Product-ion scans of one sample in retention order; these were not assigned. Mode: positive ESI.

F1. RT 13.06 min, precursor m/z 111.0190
n,M/Z,abundance
1,84.943,151
2,88.002,999
3,89.003,208
4,98.004,431
5,98.994,244
6,100.013,151
7,100.037,122
8,106.011,79
9,109.004,201

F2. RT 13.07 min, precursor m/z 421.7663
n,M/Z,abundance
1,85.102,210
2,87.098,189
3,88.957,251
4,142.999,203
5,154.987,238
6,163.013,182
7,169.021,259
8,174.990,210
9,176.986,210
10,184.074,300
11,185.045,210
12,188.999,189
13,194.996,182
14,199.012,356
15,207.019,280
16,252.138,300
17,260.829,189
18,280.149,182
19,334.179,265
20,335.138,224
21,337.135,196
22,337.174,999
23,339.157,293
24,339.781,196
25,357.180,196
26,358.699,245
27,419.268,217
28,421.766,384

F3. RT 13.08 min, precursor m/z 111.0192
n,M/Z,abundance
1,78.997,427
2,83.997,236
3,87.928,185
4,88.004,999
5,97.009,898
6,100.011,623
7,106.012,488

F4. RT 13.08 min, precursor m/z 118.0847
n,M/Z,abundance
1,117.958,423
2,118.085,999
3,118.114,47

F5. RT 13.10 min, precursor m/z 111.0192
n,M/Z,abundance
1,78.999,563
2,84.988,118
3,87.872,104
4,87.938,99
5,88.003,999
6,88.081,114
7,88.115,66
8,89.000,142
9,91.006,137
10,92.001,137
11,97.008,805
12,98.009,303
13,100.012,223
14,101.008,151
15,111.018,298

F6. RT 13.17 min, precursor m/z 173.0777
n,M/Z,abundance
1,128.142,106
2,129.143,174
3,133.927,127
4,146.086,106
5,173.078,999

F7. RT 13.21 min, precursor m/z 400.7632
n,M/Z,abundance
1,124.998,244
2,169.012,105
3,184.072,999
4,184.887,114
5,185.073,94
6,195.933,133
7,240.065,105
8,244.086,128
9,251.125,105
10,257.995,119
11,264.262,131
12,294.980,111
13,297.017,94
14,322.334,102
15,341.287,108
16,358.791,94
17,371.249,485
18,372.245,199
19,372.738,99
20,380.252,250
21,381.259,150
22,387.753,179
23,388.754,142
24,389.250,556
25,389.763,201
26,390.251,340
27,391.752,105
28,395.466,97

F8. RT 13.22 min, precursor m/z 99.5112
n,M/Z,abundance
1,78.998,359
2,88.008,318
3,92.948,106
4,93.001,129
5,97.011,999
6,98.009,203

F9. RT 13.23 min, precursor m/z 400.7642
n,M/Z,abundance
1,155.029,101
2,184.073,999
3,185.076,83
4,222.037,89
5,236.031,87
6,259.993,89
7,264.266,87
8,288.149,85
9,295.159,91
10,303.156,101
11,371.247,616
12,371.749,190
13,372.247,190
14,372.744,97
15,373.455,91
16,378.747,158
17,379.254,95
18,379.756,118
19,380.249,638
20,380.751,253
21,381.245,120
22,387.757,174
23,388.272,91
24,388.765,174
25,389.256,724
26,389.750,207
27,390.253,541
28,390.756,326

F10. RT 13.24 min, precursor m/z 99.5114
n,M/Z,abundance
1,74.936,92
2,78.998,151
3,87.003,118
4,88.004,845
5,89.002,599
6,91.003,107
7,96.011,132
8,97.008,999
9,98.005,470

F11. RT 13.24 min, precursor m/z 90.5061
n,M/Z,abundance
1,78.998,225
2,83.994,37
3,84.943,32
4,88.003,999
5,89.001,134

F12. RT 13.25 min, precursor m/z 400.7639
n,M/Z,abundance
1,125.001,56
2,184.072,999
3,234.039,73
4,258.007,83
5,264.271,88
6,293.153,100
7,294.157,227
8,369.750,138
9,371.246,413
10,371.746,162
11,372.242,144
12,372.746,105
13,373.235,65
14,378.754,195
15,379.249,113
16,379.758,51
17,380.253,476
18,380.752,113
19,381.253,261
20,387.756,91
21,388.265,49
22,389.198,88
23,389.256,676
24,389.759,527
25,390.252,382
26,390.757,160
27,391.256,73
28,391.759,60

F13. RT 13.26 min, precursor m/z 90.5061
n,M/Z,abundance
1,78.998,223
2,83.996,74
3,87.001,62
4,88.003,999
5,89.004,51

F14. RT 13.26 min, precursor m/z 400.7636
n,M/Z,abundance
1,86.096,67
2,95.086,53
3,124.999,140
4,184.072,999
5,255.000,51
6,256.017,44
7,270.013,66
8,293.155,50
9,294.155,68
10,295.153,74
11,300.161,55
12,302.151,41
13,371.246,287
14,371.744,169
15,372.238,74
16,378.757,77
17,379.251,121
18,379.759,62
19,380.252,433
20,380.752,133
21,381.247,302
22,389.256,860
23,389.758,341
24,390.256,320
25,390.758,167
26,391.254,42
27,391.269,44
28,391.758,64

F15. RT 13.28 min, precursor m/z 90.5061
n,M/Z,abundance
1,78.999,289
2,83.995,122
3,87.003,84
4,88.003,999
5,89.005,66

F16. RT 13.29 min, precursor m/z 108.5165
n,M/Z,abundance
1,77.003,291
2,77.997,205
3,86.025,330
4,87.003,425
5,88.006,252
6,96.008,228
7,98.012,999
8,100.996,252

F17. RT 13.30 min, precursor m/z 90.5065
n,M/Z,abundance
1,77.998,51
2,78.998,200
3,83.997,50
4,87.003,169
5,88.004,999
6,89.002,117

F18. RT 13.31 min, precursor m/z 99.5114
n,M/Z,abundance
1,78.998,191
2,83.998,79
3,84.998,170
4,87.003,543
5,88.003,999
6,89.001,338
7,90.946,62
8,91.007,191
9,92.947,65
10,94.000,85
11,96.009,68
12,97.008,561
13,98.007,294

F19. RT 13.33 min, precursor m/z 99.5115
n,M/Z,abundance
1,77.998,130
2,78.998,261
3,79.995,126
4,82.995,91
5,83.994,241
6,87.003,565
7,88.003,584
8,89.002,225
9,90.945,95
10,91.006,269
11,97.008,999
12,98.006,217

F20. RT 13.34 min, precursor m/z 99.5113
n,M/Z,abundance
1,77.994,102
2,79.001,112
3,79.998,92
4,81.959,82
5,87.002,849
6,87.099,78
7,88.003,846
8,89.000,197
9,90.008,241
10,91.009,109
11,91.990,112
12,92.004,119
13,92.044,78
14,92.948,139
15,96.009,421
16,97.008,999

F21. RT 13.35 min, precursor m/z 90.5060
n,M/Z,abundance
1,77.998,281
2,79.000,79
3,79.019,39
4,82.998,62
5,83.996,37
6,87.003,999
7,88.004,579
8,88.022,92
9,89.001,46

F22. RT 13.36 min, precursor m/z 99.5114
n,M/Z,abundance
1,77.997,260
2,78.999,223
3,79.993,65
4,82.995,143
5,83.997,70
6,87.003,625
7,88.003,999
8,89.001,196
9,89.127,41
10,90.948,73
11,93.002,75
12,96.009,131
13,97.009,589
14,98.007,129

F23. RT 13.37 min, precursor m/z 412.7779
n,M/Z,abundance
1,86.095,63
2,136.932,63
3,162.945,118
4,163.016,156
5,166.061,62
6,180.956,135
7,184.075,72
8,184.942,72
9,198.966,67
10,264.268,64
11,319.193,408
12,320.195,142
13,337.203,855
14,338.208,190
15,339.197,77
16,342.177,65
17,345.205,67
18,359.245,78
19,362.260,338
20,362.757,82
21,371.186,67
22,371.265,999
23,371.767,459
24,372.265,81
25,380.269,164
26,380.766,95
27,391.769,64
28,412.779,607

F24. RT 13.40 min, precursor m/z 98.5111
n,M/Z,abundance
1,77.997,155
2,78.998,209
3,79.998,324
4,83.991,284
5,86.025,202
6,87.004,986
7,88.004,756
8,90.944,101
9,93.003,209
10,96.009,999
11,97.001,601

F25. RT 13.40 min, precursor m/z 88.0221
n,M/Z,abundance
1,77.000,463
2,77.997,999
3,81.998,420
4,82.995,970

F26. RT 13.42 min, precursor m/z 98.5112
n,M/Z,abundance
1,77.999,183
2,78.998,218
3,81.958,78
4,82.996,241
5,83.985,132
6,87.003,999
7,88.003,346
8,88.952,89
9,89.001,237
10,90.003,128
11,90.946,171
12,96.008,291
13,97.007,113

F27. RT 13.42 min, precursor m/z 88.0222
n,M/Z,abundance
1,76.999,223
2,77.981,280
3,77.998,999
4,82.998,158
5,86.006,237
6,86.026,208

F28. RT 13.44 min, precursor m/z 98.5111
n,M/Z,abundance
1,76.999,260
2,77.996,149
3,78.993,115
4,81.959,119
5,82.011,122
6,82.996,100
7,86.005,203
8,87.005,999
9,88.003,222
10,90.027,84
11,96.008,207
12,97.008,899

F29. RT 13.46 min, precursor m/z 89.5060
n,M/Z,abundance
1,77.000,47
2,77.998,339
3,82.995,71
4,86.004,81
5,87.003,999
6,88.004,43

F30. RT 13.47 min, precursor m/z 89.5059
n,M/Z,abundance
1,77.998,427
2,82.997,46
3,86.006,120
4,87.003,999

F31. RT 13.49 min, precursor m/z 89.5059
n,M/Z,abundance
1,77.999,250
2,82.996,75
3,86.006,67
4,87.003,999

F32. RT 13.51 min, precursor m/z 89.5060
n,M/Z,abundance
1,77.998,329
2,82.996,59
3,86.005,52
4,87.003,999

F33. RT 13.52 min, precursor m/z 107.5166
n,M/Z,abundance
1,76.999,870
2,82.997,241
3,86.007,999
4,87.002,258
5,94.020,267
6,95.008,284
7,97.989,198
8,98.011,276
9,104.026,327

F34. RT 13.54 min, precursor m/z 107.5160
n,M/Z,abundance
1,77.000,827
2,81.995,437
3,84.013,546
4,86.003,999
5,88.001,297
6,88.931,265
7,93.024,609
8,95.008,468
9,97.953,656
10,99.900,780
11,99.939,219
12,100.989,297

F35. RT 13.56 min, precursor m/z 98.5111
n,M/Z,abundance
1,77.001,33
2,78.000,222
3,82.998,55
4,86.006,90
5,86.929,37
6,87.004,999
7,95.012,56
8,96.009,377
9,97.009,40

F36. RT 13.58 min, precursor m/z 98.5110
n,M/Z,abundance
1,77.001,31
2,77.998,256
3,78.998,44
4,83.001,99
5,86.005,60
6,87.003,999
7,87.058,37
8,88.002,34
9,88.952,50
10,90.946,105
11,96.008,301
12,97.006,133

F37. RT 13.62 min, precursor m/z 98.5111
n,M/Z,abundance
1,77.001,36
2,77.998,249
3,78.999,73
4,82.996,77
5,86.006,69
6,87.003,999
7,88.004,30
8,90.945,67
9,96.009,324
10,97.008,91

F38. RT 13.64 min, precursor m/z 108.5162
n,M/Z,abundance
1,77.001,118
2,77.998,506
3,81.997,52
4,82.995,159
5,86.005,146
6,87.003,999
7,95.010,44
8,96.009,274
9,96.997,59
10,97.953,34
11,99.947,128

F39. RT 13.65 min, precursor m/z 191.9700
n,M/Z,abundance
1,86.974,146
2,91.954,205
3,113.958,245
4,114.965,152
5,115.963,181
6,132.939,222
7,132.962,619
8,133.958,175
9,139.992,199
10,140.950,193
11,142.960,152
12,146.021,169
13,146.972,327
14,148.984,304
15,149.940,193
16,150.930,485
17,155.975,999
18,156.977,175
19,160.957,193
20,160.984,228
21,165.007,356
22,167.949,240
23,169.916,146
24,173.967,339
25,177.972,152
26,182.066,164
27,185.980,298
28,191.969,350

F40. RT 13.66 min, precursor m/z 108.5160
n,M/Z,abundance
1,77.001,74
2,77.998,283
3,82.996,120
4,86.006,114
5,87.003,999
6,96.008,146
7,97.000,44
8,99.007,34
9,99.947,37

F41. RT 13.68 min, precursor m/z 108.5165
n,M/Z,abundance
1,77.001,36
2,77.998,407
3,81.997,43
4,82.997,137
5,86.006,226
6,87.003,999
7,95.010,40
8,96.009,268
9,97.952,51
10,99.014,40
11,99.947,81

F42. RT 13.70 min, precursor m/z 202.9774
n,M/Z,abundance
1,113.967,139
2,114.912,118
3,115.975,278
4,116.973,999
5,117.067,126
6,121.964,211
7,128.950,240
8,131.951,384
9,132.962,152
10,133.009,110
11,142.967,219
12,149.961,126
13,149.982,118
14,157.965,118
15,158.968,354
16,159.968,143
17,160.966,409
18,161.964,118
19,162.948,181
20,163.988,126
21,167.987,110
22,174.987,126
23,178.973,607
24,180.978,240
25,190.990,118
26,193.984,236
27,196.969,219
28,200.977,110

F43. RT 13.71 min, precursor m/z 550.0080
n,M/Z,abundance
1,113.966,60
2,115.959,299
3,117.960,87
4,119.955,44
5,133.967,57
6,184.003,55
7,236.963,50
8,257.894,46
9,291.991,57
10,319.937,51
11,378.911,44
12,382.800,45
13,431.808,55
14,471.924,48
15,473.384,44
16,486.922,46
17,509.295,55
18,517.991,45
19,518.176,48
20,522.561,51
21,525.985,162
22,526.938,76
23,526.989,999
24,527.072,57
25,527.494,429
26,527.988,55
27,538.004,58
28,538.503,108

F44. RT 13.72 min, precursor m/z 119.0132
n,M/Z,abundance
1,87.010,137
2,89.952,93
3,94.943,137
4,96.006,346
5,98.950,73
6,100.072,97
7,101.015,113
8,107.018,85
9,107.991,129
10,108.013,999
11,109.013,222
12,109.027,149
13,111.964,73
14,112.978,97
15,113.946,133
16,113.962,145
17,116.024,125
18,119.009,109

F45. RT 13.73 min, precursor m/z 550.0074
n,M/Z,abundance
1,113.961,46
2,115.957,247
3,133.968,97
4,247.915,81
5,250.917,62
6,301.916,41
7,312.852,41
8,317.936,41
9,324.914,43
10,351.374,44
11,393.986,44
12,414.846,48
13,417.421,44
14,435.517,43
15,453.902,49
16,470.985,55
17,482.224,42
18,504.360,42
19,510.359,42
20,510.748,47
21,518.000,62
22,526.014,85
23,526.990,999
24,527.490,199
25,527.995,136
26,537.992,54
27,538.485,99
28,539.004,46

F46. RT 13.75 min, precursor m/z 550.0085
n,M/Z,abundance
1,113.959,46
2,115.958,261
3,117.959,68
4,133.969,128
5,175.984,46
6,215.873,34
7,233.905,46
8,282.888,34
9,346.840,35
10,365.439,37
11,433.951,37
12,435.224,38
13,474.345,39
14,481.366,36
15,481.863,38
16,497.335,36
17,508.979,39
18,510.318,35
19,518.505,49
20,526.000,67
21,526.502,48
22,526.995,999
23,527.493,265
24,527.992,77
25,528.498,42
26,528.988,35
27,537.503,46
28,538.501,126

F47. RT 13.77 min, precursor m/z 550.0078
n,M/Z,abundance
1,115.958,336
2,133.970,63
3,166.938,46
4,238.817,46
5,246.919,48
6,269.795,44
7,274.895,49
8,321.933,44
9,322.401,44
10,350.883,63
11,360.835,52
12,371.095,49
13,372.755,60
14,391.312,46
15,399.373,46
16,427.347,53
17,433.943,49
18,491.386,52
19,523.834,46
20,525.995,57
21,526.511,96
22,526.993,999
23,527.492,303
24,527.991,139
25,528.509,60
26,529.504,57
27,538.499,90
28,539.001,78

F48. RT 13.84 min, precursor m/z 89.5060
n,M/Z,abundance
1,77.998,205
2,82.996,56
3,86.006,90
4,87.003,999

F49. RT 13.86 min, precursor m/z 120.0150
n,M/Z,abundance
1,86.002,56
2,89.960,69
3,96.008,134
4,97.956,56
5,98.007,63
6,99.010,196
7,107.022,63
8,107.949,52
9,107.974,104
10,108.015,999
11,109.011,131
12,110.912,56
13,112.978,181
14,113.962,280
15,114.008,38
16,114.978,60
17,117.014,123

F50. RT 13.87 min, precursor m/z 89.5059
n,M/Z,abundance
1,77.998,357
2,82.995,64
3,86.006,85
4,87.003,999

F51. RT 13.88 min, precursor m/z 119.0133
n,M/Z,abundance
1,76.930,101
2,87.002,77
3,91.043,37
4,95.011,125
5,96.009,139
6,97.008,125
7,98.013,59
8,99.010,249
9,107.022,130
10,107.971,46
11,108.015,999
12,111.968,148
13,112.978,121

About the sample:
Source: Mus musculus
Mass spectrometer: maXis
Study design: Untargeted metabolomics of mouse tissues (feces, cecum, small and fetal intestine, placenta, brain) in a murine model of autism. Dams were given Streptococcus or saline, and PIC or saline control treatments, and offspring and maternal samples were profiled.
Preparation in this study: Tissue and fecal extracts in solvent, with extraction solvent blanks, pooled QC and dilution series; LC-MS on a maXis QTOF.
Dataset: CalTech murine model autism study
